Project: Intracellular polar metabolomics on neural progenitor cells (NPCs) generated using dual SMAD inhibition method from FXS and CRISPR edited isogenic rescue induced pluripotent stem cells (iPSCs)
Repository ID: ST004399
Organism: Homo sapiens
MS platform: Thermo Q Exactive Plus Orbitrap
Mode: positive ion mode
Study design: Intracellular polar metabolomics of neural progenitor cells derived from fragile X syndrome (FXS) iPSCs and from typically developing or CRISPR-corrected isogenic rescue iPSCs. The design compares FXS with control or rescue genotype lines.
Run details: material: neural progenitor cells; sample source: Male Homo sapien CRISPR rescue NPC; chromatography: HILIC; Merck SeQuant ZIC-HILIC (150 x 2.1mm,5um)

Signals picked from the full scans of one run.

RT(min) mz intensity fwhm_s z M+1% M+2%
4.90 240.142 6.6e4 10 - - -
4.92 133.076 2.1e5 41 - - -
4.92 208.144 2.1e5 98 - - -
4.92 179.081 1.9e5 114 - - -
4.92 229.154 1.8e5 17 - - -
4.92 206.081 1.8e5 111 - - -
4.92 155.118 1.7e5 91 - - -
4.92 175.144 1.6e5 56 - - -
4.92 159.076 1.6e5 181 - - -
4.92 136.056 1.2e5 30 - - -
4.92 294.154 1.2e5 20 - - -
4.92 192.102 1.1e5 24 - - -
4.92 176.070 1.1e5 31 - - -
4.92 73.085 7.7e4 57 - - -
4.92 298.186 7.6e4 10 - - -
4.92 82.066 7.2e4 20 - - -
4.92 206.117 6.1e4 10 - - -
4.95 126.103 5.1e5 73 - - -
4.95 169.097 4.5e5 191 - - -
4.95 179.118 1.6e5 30 - - -
4.95 118.123 1.2e5 156 - - -
4.95 276.144 9.9e4 16 - - -
4.95 128.082 9.7e4 100 - - -
4.95 168.102 8.9e4 46 - - -
4.95 313.176 7.0e4 24 - - -
4.95 212.084 6.4e4 13 - - -
4.95 240.152 6.4e4 14 - - -
4.97 229.118 2.6e5 183 - - -
4.97 138.066 2.5e5 181 - - -
4.97 221.092 1.5e5 100 - - -
4.97 154.072 8.9e4 17 - - -
4.99 139.098 2.6e5 19 - - -
4.99 222.076 1.0e5 73 - - -
4.99 165.066 8.7e4 20 - - -
4.99 119.086 7.3e4 17 - - -
4.99 284.331 6.5e4 14 - - -
4.99 203.139 5.5e4 11 - - -
5.02 88.112 3.5e5 58 - - -
5.02 70.066 3.2e5 76 - - -
5.02 148.116 7.4e4 37 - - -
5.04 126.103 5.8e5 6 - - -
5.04 119.085 1.0e5 106 - - -
5.04 259.128 7.6e4 11 - - -
5.04 238.118 7.0e4 14 - - -
5.04 156.077 6.7e4 14 - - -
5.04 239.248 5.5e4 16 - - -
5.07 125.038 1.6e5 51 - - -
5.07 247.107 1.1e5 26 - - -
5.07 159.028 1.0e5 10 - - -
5.07 296.099 7.2e4 23 - - -
5.07 163.112 6.5e4 24 - - -
5.07 169.133 6.2e4 20 - - -
5.09 250.079 1.4e5 14 - - -
5.09 149.082 9.8e4 74 - - -
5.09 213.160 7.3e4 17 - - -
5.11 111.056 2.7e5 151 - - -
5.11 161.071 1.5e5 134 - - -
5.11 339.373 1.5e5 33 - - -
5.11 174.112 6.5e4 16 - - -
5.11 124.052 6.4e4 10 - - -
5.14 200.176 5.9e5 11 - - -
5.14 91.055 2.3e5 30 - - -
5.14 186.076 2.0e5 41 - - -
5.14 158.096 1.8e5 318 - - -
5.14 138.055 1.8e5 163 - - -
5.14 205.097 1.7e5 27 - - -
5.14 118.091 1.5e5 21 - - -
5.14 167.154 1.2e5 56 - - -
5.14 177.066 9.7e4 86 - - -
5.14 210.076 8.4e4 34 - - -
5.14 117.139 8.3e4 17 - - -
5.14 157.170 6.2e4 13 - - -
5.16 126.103 6.1e5 9 - - -
5.16 107.061 1.9e5 150 - - -
5.16 124.041 1.6e5 41 - - -
5.16 128.954 1.5e5 26 - - -
5.16 171.076 1.4e5 107 - - -
5.16 203.102 1.2e5 29 - - -
5.16 435.165 9.3e4 81 - - -
5.16 221.186 8.9e4 6 - - -
5.16 405.199 7.7e4 14 - - -
5.16 219.134 7.0e4 11 - - -
5.16 176.875 6.7e4 16 - - -
5.18 217.118 1.0e5 27 - - -
5.18 149.128 9.8e4 91 - - -
5.18 166.134 7.6e4 19 - - -
5.18 313.176 7.0e4 7 - - -
5.18 146.027 5.7e4 9 - - -
5.21 112.087 6.5e5 133 - - -
5.21 89.108 2.3e5 54 - - -
5.21 120.102 1.9e5 31 - - -
5.21 228.098 1.9e5 17 - - -
5.21 141.051 1.5e5 63 - - -
5.21 236.091 1.0e5 44 - - -
5.21 122.060 1.0e5 64 - - -
5.21 126.077 7.5e4 21 - - -
5.21 266.123 6.6e4 14 - - -
5.21 268.145 6.5e4 9 - - -
5.23 142.097 1.9e5 77 - - -
5.23 235.080 9.8e4 13 - - -
5.23 164.056 6.5e4 11 - - -
5.26 284.196 1.1e5 64 - - -
5.26 219.113 6.7e4 9 - - -
5.26 105.122 6.6e4 24 - - -
5.28 94.065 2.0e5 74 - - -
5.28 118.091 1.6e5 9 - - -
5.28 268.127 8.0e4 11 - - -
5.28 114.128 7.6e4 21 - - -
5.30 130.123 3.5e5 80 - - -
5.30 215.102 2.6e5 289 - - -
5.30 158.129 2.5e5 141 - - -
5.30 182.129 2.3e5 117 - - -
5.30 231.134 2.2e5 141 - - -
5.30 99.056 1.7e5 148 - - -
5.30 262.165 1.6e5 19 - - -
5.30 168.113 1.5e5 41 - - -
5.30 112.112 9.7e4 29 - - -
5.30 176.118 9.2e4 68 - - -
5.30 108.081 8.8e4 24 - - -
5.30 192.088 6.3e4 13 - - -
5.33 129.139 2.3e5 21 - - -
5.33 144.113 2.0e5 49 - - -
5.33 192.113 1.7e5 27 - - -
5.33 170.129 1.7e5 91 - - -
5.33 182.165 1.3e5 61 - - -
5.33 194.129 1.3e5 60 - - -
5.33 163.098 1.3e5 103 - - -
5.33 131.162 1.2e5 178 - - -
5.33 141.121 1.2e5 56 - - -
5.33 216.087 1.1e5 39 - - -
5.33 168.149 9.7e4 83 - - -
5.33 178.097 9.4e4 37 - - -
5.33 142.106 8.0e4 36 - - -
5.33 206.092 7.7e4 14 - - -
5.33 221.128 7.6e4 16 - - -
5.33 134.071 7.1e4 27 - - -
5.33 201.087 6.5e4 14 - - -
5.35 283.070 2.9e5 9 - - -
5.35 146.165 2.6e5 44 - - -
5.35 114.103 2.0e5 53 - - -
5.35 137.082 1.4e5 98 - - -
5.35 158.117 1.2e5 49 - - -
5.35 282.119 1.1e5 10 - - -
5.35 214.099 1.1e5 27 - - -
5.35 254.102 1.1e5 68 - - -
5.35 144.138 1.0e5 39 - - -
5.35 154.050 1.0e5 108 - - -
5.35 194.081 8.9e4 16 - - -
5.35 209.128 8.9e4 19 - - -
5.35 192.138 8.1e4 31 - - -
5.35 94.045 7.0e4 13 - - -
5.35 154.072 6.7e4 16 - - -
5.38 472.177 2.2e5 7 - - -
5.38 156.065 1.8e5 124 - - -
5.38 223.165 1.5e5 41 - - -
5.38 193.155 1.4e5 44 - - -
5.38 120.091 1.4e5 27 - - -
5.38 428.275 1.3e5 26 - - -
5.38 416.373 1.2e5 34 - - -
5.38 208.108 1.0e5 43 - - -
5.38 259.129 9.9e4 9 - - -
5.38 212.084 9.2e4 16 - - -
5.38 219.134 8.2e4 7 - - -
5.40 110.072 2.7e5 100 - - -
5.40 152.057 2.3e5 121 - - -
5.40 198.124 1.6e5 27 - - -
5.42 710.274 2.6e5 6 - - -
5.42 128.118 2.0e5 48 - - -
5.42 343.219 1.6e5 7 - - -
5.42 245.149 9.2e4 16 - - -
5.45 219.097 6.8e5 20 - - -
5.45 361.183 5.1e5 11 - - -
5.45 533.124 4.1e5 7 1 50 -
5.45 396.227 2.6e5 9 - - -
5.45 382.211 2.4e5 9 - - -
5.45 213.094 1.3e5 13 - - -
5.47 232.040 2.8e5 47 - - -
5.47 140.071 2.8e5 84 - - -
5.47 154.086 2.5e5 93 - - -
5.47 129.066 2.1e5 145 - - -
5.47 352.164 2.0e5 9 - - -
5.47 143.118 1.9e5 11 - - -
5.47 197.128 1.8e5 54 - - -
5.47 362.175 1.8e5 9 - - -
5.47 81.920 1.7e5 20 - - -
5.47 127.039 1.6e5 27 - - -
5.47 152.082 1.3e5 160 - - -
5.49 607.238 6.3e5 24 - - -
5.49 374.160 4.2e5 25 - - -
5.49 406.167 4.1e5 20 - - -
5.49 409.211 3.5e5 23 - - -
5.49 183.113 2.3e5 151 - - -
5.49 91.054 1.8e5 6 - - -
5.49 177.102 1.8e5 64 - - -
5.49 175.087 1.4e5 11 - - -
5.49 178.133 1.4e5 80 - - -
5.49 184.060 1.2e5 10 - - -
5.52 506.202 6.2e5 27 - - -
5.52 76.076 4.3e5 18 - - -
5.52 261.076 2.9e5 25 - - -
5.52 239.054 2.7e5 14 - - -
5.52 239.155 2.7e5 8 - - -
5.52 136.064 2.5e5 10 - - -
5.54 221.095 3.3e5 17 - - -
5.54 299.043 3.2e5 28 - - -
5.54 137.071 3.0e5 175 - - -
5.54 106.087 2.9e5 27 - - -
5.54 836.376 2.6e5 21 - - -
5.54 150.074 2.2e5 137 - - -
5.54 760.360 1.9e5 14 - - -
5.54 119.060 1.6e5 48 - - -
5.56 607.739 5.0e5 23 - - -
5.56 85.029 3.2e5 18 - - -
5.56 977.383 3.1e5 23 - - -
5.56 187.144 3.0e5 20 - - -
5.56 115.076 2.3e5 11 - - -
5.56 326.174 2.2e5 21 - - -
5.56 735.276 2.1e5 20 - - -
5.56 97.178 1.3e5 18 - - -
5.59 315.017 6.9e5 13 - - -
5.59 99.091 6.6e5 13 - - -
5.59 102.055 5.7e5 23 - - -
5.59 726.788 4.2e5 20 1 47 -
5.59 342.169 3.9e5 27 - - -
5.59 200.092 3.6e5 94 - - -
5.59 119.300 3.0e5 16 - - -
5.59 302.102 2.9e5 20 - - -
5.59 138.091 2.8e5 20 - - -
5.59 537.142 2.4e5 10 - - -
5.59 79.478 2.1e5 13 - - -
5.59 317.083 1.9e5 23 - - -
5.59 167.118 1.8e5 24 - - -
5.61 262.091 7.0e5 38 - - -
5.61 286.159 3.5e5 17 - - -
5.61 242.098 3.1e5 18 - - -
5.61 302.114 2.8e5 33 - - -
5.61 240.913 1.8e5 7 - - -
5.63 152.037 5.3e5 17 - - -
5.66 239.225 6.6e5 10 - - -
5.66 452.189 2.7e5 23 - - -
5.66 173.128 2.4e5 53 - - -
5.66 235.075 2.3e5 21 - - -
5.66 356.184 2.2e5 20 - - -
5.66 978.383 2.0e5 8 - - -
5.66 197.092 2.0e5 205 - - -
5.68 157.133 3.9e5 61 - - -
5.68 734.276 3.7e5 23 - - -
5.68 74.061 3.5e5 10 - - -
5.68 318.079 2.0e5 8 - - -
5.68 615.227 1.9e5 7 - - -
5.68 341.221 1.5e5 11 - - -
5.68 136.021 1.4e5 18 - - -
5.70 285.167 6.9e5 24 - - -
5.70 99.091 4.4e5 8 - - -
5.70 116.107 1.9e5 60 - - -
5.73 608.238 5.8e5 16 - - -
5.73 388.156 5.6e5 10 - - -
5.73 726.287 5.5e5 8 1 56 -
5.73 238.985 3.9e5 7 - - -
5.73 248.078 1.5e5 48 - - -
5.73 135.027 1.3e5 10 - - -
5.75 382.211 3.0e5 13 - - -
5.75 534.123 2.8e5 10 - - -
5.75 84.045 2.5e5 47 - - -
5.75 396.227 2.3e5 16 - - -
5.75 443.195 2.3e5 9 - - -
5.75 81.920 2.0e5 6 - - -
5.75 179.064 1.9e5 26 - - -
5.75 507.206 1.3e5 11 - - -
5.75 601.334 9.5e4 21 - - -
5.78 255.101 2.8e5 14 - - -
5.78 488.189 2.5e5 25 - - -
5.78 126.074 2.2e5 103 - - -
5.78 535.120 2.1e5 27 - - -
5.78 299.174 1.9e5 10 - - -
5.78 225.123 1.5e5 44 - - -
5.78 144.138 1.1e5 51 - - -
5.80 164.092 5.4e5 18 - - -
5.80 155.118 3.1e5 57 - - -
5.80 159.149 1.8e5 64 - - -
5.80 180.065 1.6e5 84 - - -
5.80 215.139 1.4e5 98 - - -
5.82 248.149 3.7e5 16 - - -
5.82 710.273 3.2e5 10 - - -
5.82 263.084 3.2e5 37 - - -
5.82 759.266 1.9e5 7 - - -
5.82 521.169 1.5e5 6 - - -
5.82 192.065 1.5e5 58 - - -
5.82 369.216 1.5e5 14 - - -
5.82 134.118 1.3e5 80 - - -
5.82 169.072 1.2e5 53 - - -
5.82 172.060 1.1e5 10 - - -
5.82 154.053 8.9e4 37 - - -
5.82 96.064 7.7e4 7 - - -
5.85 472.176 3.1e5 9 - - -
5.85 191.081 2.4e5 375 - - -
5.85 201.087 1.2e5 19 - - -
5.85 409.183 1.1e5 26 - - -
5.85 146.060 7.4e4 7 - - -
5.87 189.087 5.1e5 14 - - -
5.87 130.050 4.3e5 40 - - -
5.87 232.040 3.2e5 26 - - -
5.87 145.097 2.1e5 88 - - -
5.87 316.190 1.1e5 11 - - -
5.89 73.077 4.0e5 56 - - -
5.89 283.069 3.3e5 13 - - -
5.89 125.082 1.4e5 58 - - -
5.89 126.066 1.2e5 53 - - -
5.89 277.104 1.0e5 46 - - -
5.89 87.056 9.2e4 40 - - -
5.92 143.154 1.4e5 57 - - -
5.92 261.030 9.4e4 21 - - -
5.94 170.081 6.2e5 6 - - -
5.94 232.154 6.1e5 9 - - -
5.94 98.072 5.7e5 56 - - -
5.94 186.124 5.4e5 171 - - -
5.94 166.086 5.2e5 6 - - -
5.94 240.180 4.2e5 6 - - -
5.94 195.123 4.2e5 56 - - -
5.94 101.071 3.8e5 6 - - -
5.94 156.991 3.3e5 6 - - -
5.94 155.154 3.1e5 9 - - -
5.94 304.299 3.1e5 9 - - -
5.94 360.362 2.8e5 48 - - -
5.94 129.139 2.5e5 13 - - -
5.94 212.118 2.5e5 26 - - -
5.94 279.093 2.5e5 31 - - -
5.94 278.247 2.3e5 7 - - -
5.94 230.140 2.2e5 64 - - -
5.94 140.082 2.2e5 71 - - -
5.94 118.090 2.2e5 58 - - -
5.94 237.196 2.1e5 36 - - -
5.94 300.201 2.1e5 16 - - -
5.94 344.228 1.9e5 31 - - -
5.94 151.097 1.6e5 64 - - -
5.94 122.071 1.6e5 54 - - -
5.94 283.175 1.5e5 64 - - -
5.94 194.092 1.5e5 95 - - -
5.94 150.112 1.4e5 21 - - -
5.94 137.082 1.3e5 54 - - -
5.94 99.056 1.3e5 104 - - -
5.94 416.373 1.3e5 46 - - -
5.94 158.165 1.3e5 13 - - -
5.94 148.087 1.2e5 44 - - -
5.94 154.050 1.0e5 54 - - -
5.94 760.583 9.9e4 17 - - -
5.94 189.113 9.7e4 46 - - -
5.94 313.175 9.1e4 19 - - -
5.97 94.066 2.4e5 10 - - -
5.97 175.144 1.4e5 91 - - -
5.97 168.149 1.1e5 50 - - -
5.97 149.082 9.3e4 40 - - -
5.97 121.040 9.1e4 16 - - -
5.97 192.024 6.9e4 13 - - -
5.99 223.074 9.1e4 11 - - -
5.99 210.133 8.0e4 14 - - -
5.99 172.144 7.8e4 14 - - -
5.99 119.035 7.4e4 13 - - -
5.99 135.055 6.5e4 14 - - -
5.99 220.133 6.4e4 31 - - -
6.01 165.113 1.7e5 87 - - -
6.01 244.079 1.7e5 46 - - -
6.01 136.056 1.3e5 20 - - -
6.01 321.131 1.1e5 43 - - -
6.01 388.254 1.1e5 43 - - -
6.01 208.108 1.0e5 47 - - -
6.01 365.157 1.0e5 58 - - -
6.01 183.076 9.8e4 16 - - -
6.01 228.134 8.3e4 39 - - -
6.01 254.102 8.2e4 27 - - -
6.01 187.086 5.9e4 7 - - -
6.04 136.087 1.7e5 77 - - -
6.06 112.051 6.7e5 17 - - -
6.06 107.061 5.3e5 50 - - -
6.06 141.066 2.5e5 82 - - -
6.06 133.097 2.1e5 75 - - -
6.06 91.055 2.1e5 16 - - -
6.06 339.373 1.8e5 81 - - -
6.06 159.076 1.7e5 67 - - -
6.06 148.116 1.6e5 34 - - -
6.06 244.092 1.5e5 14 - - -
6.06 169.133 1.1e5 37 - - -
6.06 236.091 1.0e5 46 - - -
6.06 175.108 9.5e4 58 - - -
6.06 116.127 7.2e4 27 - - -
6.06 97.029 7.1e4 31 - - -
6.06 296.045 6.1e4 16 - - -
6.08 139.087 4.2e5 177 - - -
6.08 204.087 3.2e5 30 - - -
6.08 225.131 2.9e5 54 - - -
6.08 266.074 1.9e5 13 - - -
6.08 179.081 1.7e5 80 - - -
6.08 128.126 1.2e5 58 - - -
6.08 268.084 1.1e5 44 - - -
6.08 257.149 9.3e4 31 - - -
6.08 381.079 9.0e4 10 - - -
6.08 271.128 8.1e4 17 - - -
6.08 89.060 7.7e4 11 - - -
6.08 249.123 7.6e4 14 - - -
6.08 182.085 7.4e4 13 - - -
